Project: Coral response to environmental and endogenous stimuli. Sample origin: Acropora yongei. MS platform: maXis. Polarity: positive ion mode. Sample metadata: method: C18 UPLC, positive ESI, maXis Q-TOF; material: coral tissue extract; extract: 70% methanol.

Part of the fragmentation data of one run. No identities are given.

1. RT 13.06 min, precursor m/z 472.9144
200.953:100 165.096:27 294.938:24 380.862:23 158.964:23 471.355:21 309.079:20 471.256:20 132.984:20 470.248:20 267.985:19 107.967:19 312.930:19 267.106:18 372.888:18 226.950:15 249.193:15 470.353:15 327.177:14 314.872:13 322.893:12 469.917:12 471.143:8

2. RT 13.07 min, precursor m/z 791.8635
226.954:100 430.912:24 270.985:23 362.934:23 702.858:23 634.893:20 200.958:19 272.953:19 336.924:18 462.903:16 763.840:16 517.430:16 294.955:16 228.962:15 498.902:15 540.894:15 379.942:14 472.896:14 465.248:14 515.894:14 227.957:14 434.900:13 567.879:13 789.599:13 361.039:13 517.230:13 363.936:13 364.936:12

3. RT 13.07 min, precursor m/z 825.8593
226.953:100 556.871:56 430.919:38 472.908:33 294.939:24 362.930:23 420.884:20 624.855:20 498.886:19 624.844:19 608.904:18 158.967:17 352.892:17 557.893:16 822.490:16 676.881:16 156.942:14 227.955:14 499.934:14 404.925:13 437.185:13 692.843:13 726.805:13 761.845:13 277.181:12 557.982:12 265.966:12 488.882:12

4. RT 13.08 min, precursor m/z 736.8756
226.952:100 362.927:84 430.916:78 634.875:62 498.901:47 566.891:37 702.868:35 158.967:30 294.941:25 431.927:23 363.934:23 228.958:17 381.302:17 569.896:12 735.344:11 364.933:11 227.958:10 394.873:10 493.115:10 174.935:10 635.882:10 708.846:10 422.881:10 672.530:10 568.956:9 216.919:9 379.926:9 218.934:9

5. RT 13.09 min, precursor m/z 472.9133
200.953:100 270.977:14 325.172:12 107.967:10 158.970:10 243.947:10 174.959:9 360.332:9 108.950:9 202.950:9 226.951:9 335.170:9 133.966:8 129.990:8 349.166:8 297.150:7 135.006:7 339.223:7 378.821:7 270.002:7 405.182:7 333.166:7 242.940:7 272.953:6 471.363:6 227.948:6 310.936:6 455.185:5

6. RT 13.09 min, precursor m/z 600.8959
226.952:100 430.916:49 362.927:24 498.894:16 294.940:13 158.965:11 566.886:10 394.892:7 425.895:6 446.871:6 431.065:5 499.898:5 499.933:5 228.961:5 366.901:5 380.924:5 431.919:5 494.851:5 227.952:5 326.900:5 401.956:5 430.854:5 159.968:4 257.035:4 465.218:4 567.878:4 363.935:4 586.868:4

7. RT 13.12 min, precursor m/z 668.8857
226.953:100 430.918:60 362.928:55 158.965:34 498.900:32 566.889:26 634.877:16 294.939:9 462.871:7 635.888:7 431.912:7 499.909:7 666.337:7 363.934:6 524.872:6 205.091:5 200.953:5 227.958:5 228.983:5 568.966:5 567.903:5 636.881:5 384.912:5 472.895:5 249.158:5 237.107:5 307.113:5 344.914:5

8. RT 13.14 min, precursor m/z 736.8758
226.952:100 430.913:84 362.927:61 158.965:40 498.905:26 381.291:20 294.939:19 634.876:18 363.927:16 566.885:16 702.871:16 567.885:16 104.857:12 280.898:11 530.870:11 634.961:10 404.910:10 227.956:9 159.961:9 364.937:9 570.870:9 629.853:8 532.885:8 382.310:8 582.887:8 276.939:8 343.182:8 556.112:8

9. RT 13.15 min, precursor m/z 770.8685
226.952:100 362.929:44 430.918:34 294.938:15 158.963:11 498.899:6 227.956:5 702.861:5 431.921:4 363.933:4 566.891:4 364.939:3 200.950:2 770.871:2

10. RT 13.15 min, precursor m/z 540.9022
200.952:100 226.953:19 158.963:12 310.930:8 242.941:7 336.929:6 201.958:6 267.083:5 539.297:5 135.005:5 279.163:5 366.916:5 368.905:4 332.849:4 291.112:4 538.264:4 329.127:4 242.924:4 383.187:4 475.335:4 272.950:4 362.928:4 202.953:3 296.879:3 132.991:3 298.916:3 227.950:3 408.900:3

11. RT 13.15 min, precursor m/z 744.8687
472.905:100 226.949:96 336.928:77 404.916:65 540.897:43 608.879:36 362.927:34 158.964:30 200.950:30 430.914:27 202.046:19 413.267:15 227.954:15 474.901:14 338.193:13 608.841:13 446.890:13 242.923:13 613.023:13 308.894:12 498.903:12 609.903:12 622.872:12 651.861:12 232.061:12 295.030:12 473.911:11 648.825:11

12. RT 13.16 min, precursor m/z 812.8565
404.913:100 472.905:86 226.951:75 200.952:46 336.931:36 446.896:23 444.875:21 540.909:21 227.972:19 566.892:18 651.734:15 694.800:14 473.902:13 471.138:13 718.834:13 335.144:12 338.933:12 430.919:12 242.925:12 136.008:12 158.966:11 378.913:11 744.823:11 337.933:11 365.278:11 447.885:11 646.860:11 411.374:11

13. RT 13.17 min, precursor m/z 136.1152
121.088:100 120.079:44 134.096:31 136.111:27 122.091:24 106.064:21 119.074:11 91.055:7 117.072:6 104.043:6 103.053:5 124.073:5 118.071:5 94.071:3 121.140:3

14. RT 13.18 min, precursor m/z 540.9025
200.953:100 226.951:22 158.966:17 174.950:10 310.934:7 201.958:5 341.196:5 539.352:5 332.851:5 262.928:5 271.127:5 362.941:4 420.848:4 140.958:4 265.932:4 538.802:4 440.944:4 235.920:4 176.938:4 203.261:4 366.914:4 405.869:4 201.226:3 283.685:3 289.944:3 135.004:3 324.320:3 336.916:3

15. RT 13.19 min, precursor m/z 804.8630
226.951:100 430.919:29 362.926:24 602.856:21 158.963:17 634.896:14 770.851:13 566.885:13 545.163:13 712.843:12 534.886:12 634.861:12 432.916:11 467.906:11 622.875:11 670.858:11 90.978:10 242.925:10 431.925:10 498.895:10 639.836:10 443.233:10 462.880:10 764.952:10 226.995:10 744.494:10 762.829:10 550.893:9

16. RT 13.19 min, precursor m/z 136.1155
121.088:100 120.081:46 136.112:33 134.094:20 106.066:17 122.093:13 124.075:9 93.068:9 95.087:8 118.063:6 119.072:6 105.060:6 91.055:5 105.077:5

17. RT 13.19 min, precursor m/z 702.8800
226.951:100 362.924:35 158.964:17 430.919:15 294.939:12 220.933:7 288.921:6 352.892:5 227.957:4 440.973:4 210.913:4 417.136:4 690.790:4 296.947:4 216.923:4 363.153:4 211.092:4 489.876:4 490.854:4 338.931:4 363.932:4 570.832:4 502.849:4 360.897:3 566.837:3 293.145:3 424.911:3 552.857:3

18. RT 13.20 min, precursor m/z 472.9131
200.951:100 158.963:45 226.950:25 139.013:18 246.944:15 254.145:15 314.891:14 224.916:13 286.915:13 454.380:13 256.909:13 217.942:12 378.862:12 242.913:12 332.884:12 372.850:11 379.206:11 407.977:11 264.230:11 310.913:11 320.126:11 336.930:11 220.928:10 364.877:10 236.927:10 298.890:10 327.154:10 242.938:10

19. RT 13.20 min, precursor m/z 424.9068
220.935:100 154.963:23 210.930:19 158.965:17 289.900:16 118.977:16 200.949:16 208.943:16 221.941:16 311.296:16 90.981:15 226.950:15 366.903:15 221.974:15 320.991:14 202.912:14 152.960:13 311.886:13 409.220:13 224.913:13 235.997:13 219.077:11 423.280:11 240.914:11 280.886:11 221.112:10 288.916:10 221.917:9

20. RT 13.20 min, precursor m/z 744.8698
336.926:100 226.952:68 200.954:35 472.897:25 404.919:24 398.907:19 158.965:18 268.929:17 580.836:17 360.896:17 671.845:17 338.941:16 356.899:16 304.893:16 413.280:15 294.940:15 362.937:14 201.955:14 266.964:14 357.160:14 446.869:14 227.964:14 242.921:14 288.924:14 320.899:14 493.831:14 646.829:14 213.066:13

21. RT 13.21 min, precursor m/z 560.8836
288.921:100 220.935:42 158.962:25 226.953:24 408.202:10 221.935:10 404.927:10 424.891:9 201.961:9 174.937:9 262.920:9 244.924:8 308.892:8 506.878:8 278.105:8 350.876:8 246.909:8 310.874:8 416.880:8 502.849:8 200.955:8 307.854:8 334.895:8 462.849:8 353.858:7 366.895:7 132.958:7 178.958:7

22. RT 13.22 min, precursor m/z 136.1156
121.088:100 120.081:45 106.064:43 136.113:42 134.097:28 122.094:26 107.069:19 119.075:14 103.049:12 133.984:12 111.058:11 93.067:11 134.120:10 95.088:10 105.053:9 118.065:9

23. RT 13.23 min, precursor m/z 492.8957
220.935:100 288.923:38 158.964:30 326.889:22 373.929:17 165.935:16 221.926:14 136.015:13 289.931:13 219.930:13 414.938:13 356.845:13 159.003:12 242.941:11 428.852:11 330.898:10 416.886:10 178.956:10 470.866:10 162.934:10 424.872:10 491.314:10 286.903:9 357.157:9 214.912:9 222.940:9 491.269:9 288.889:9

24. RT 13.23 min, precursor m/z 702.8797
226.952:100 158.964:25 362.922:16 288.921:16 350.889:14 430.910:12 356.906:11 634.880:11 421.838:11 304.894:10 455.865:10 366.877:10 454.853:10 496.889:10 310.915:9 220.926:9 424.909:9 618.845:9 417.833:9 434.880:9 379.150:9 292.908:8 133.977:8 502.862:8 289.935:8 528.853:8 496.836:8 570.857:8

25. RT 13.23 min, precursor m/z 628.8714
288.923:100 220.932:21 158.964:20 200.951:16 356.909:13 623.816:12 358.166:12 387.034:11 512.846:11 517.835:11 604.836:11 601.793:11 295.160:11 445.807:11 627.086:11 297.249:10 133.984:10 354.900:10 394.892:10 236.904:10 292.148:10 312.950:9 450.809:9 226.952:9 174.935:9 289.935:9 362.920:9 422.868:9

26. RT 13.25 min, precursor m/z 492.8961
220.935:100 288.922:24 200.964:18 280.101:17 316.905:16 463.788:15 306.875:14 437.188:14 295.865:13 308.879:13 333.183:13 428.844:13 463.848:13 460.819:13 370.240:12 224.930:12 354.885:12 475.315:12 223.927:12 317.802:11 386.865:11 274.922:11 394.848:11 424.851:11 224.911:10 309.898:10 214.921:10 158.960:10

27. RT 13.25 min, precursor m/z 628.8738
288.920:100 480.789:22 350.885:20 133.982:19 289.936:18 514.039:18 272.966:18 514.835:16 220.941:15 330.880:15 528.821:15 158.960:15 290.929:15 376.898:15 424.905:15 216.936:15 372.898:14 416.857:14 512.821:14 226.942:14 330.931:14 356.915:14 564.828:14 596.777:14 336.924:14 496.800:13 616.777:13 496.893:12

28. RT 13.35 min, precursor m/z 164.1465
135.105:100 134.097:36 108.079:21 104.009:19 150.079:17 151.098:15 120.084:14 132.019:14 96.091:13 149.106:13 106.063:12 149.123:11 158.900:10 152.953:10

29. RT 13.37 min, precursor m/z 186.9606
116.973:100 114.920:45 128.961:38 132.926:36 134.097:29 145.949:28 128.939:25 126.969:24 159.973:23 117.963:23 161.963:23 98.964:23 132.959:23 117.935:22 112.919:21 153.949:21 118.970:21 106.904:20 120.104:20 134.923:20 162.919:20 137.980:19 164.962:19 129.974:19 149.121:19 163.916:19 105.942:19 127.965:19

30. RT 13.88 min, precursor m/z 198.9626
158.970:100 140.958:82 176.979:72 174.972:51 156.967:38 122.947:37 120.955:35 153.971:34 138.955:31 139.962:24 170.921:23 155.976:21 135.952:21 96.960:20 102.911:20 101.947:18 156.939:18 124.966:17 177.977:17 183.912:17 196.905:17 163.977:16 131.975:16 134.939:16 148.017:15 100.075:15 96.938:14 114.094:14

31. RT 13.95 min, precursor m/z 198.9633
176.979:100 174.974:68 138.954:64 140.960:50 158.971:48 156.968:33 150.954:29 141.933:24 153.954:24 157.959:23 114.952:22 139.004:21 139.953:20 141.967:20 122.948:20 134.946:19 101.947:18 113.965:18 133.972:18 161.022:18 166.965:17 175.968:17 120.956:17 124.975:17 170.967:16 178.979:16 131.969:16 115.976:15
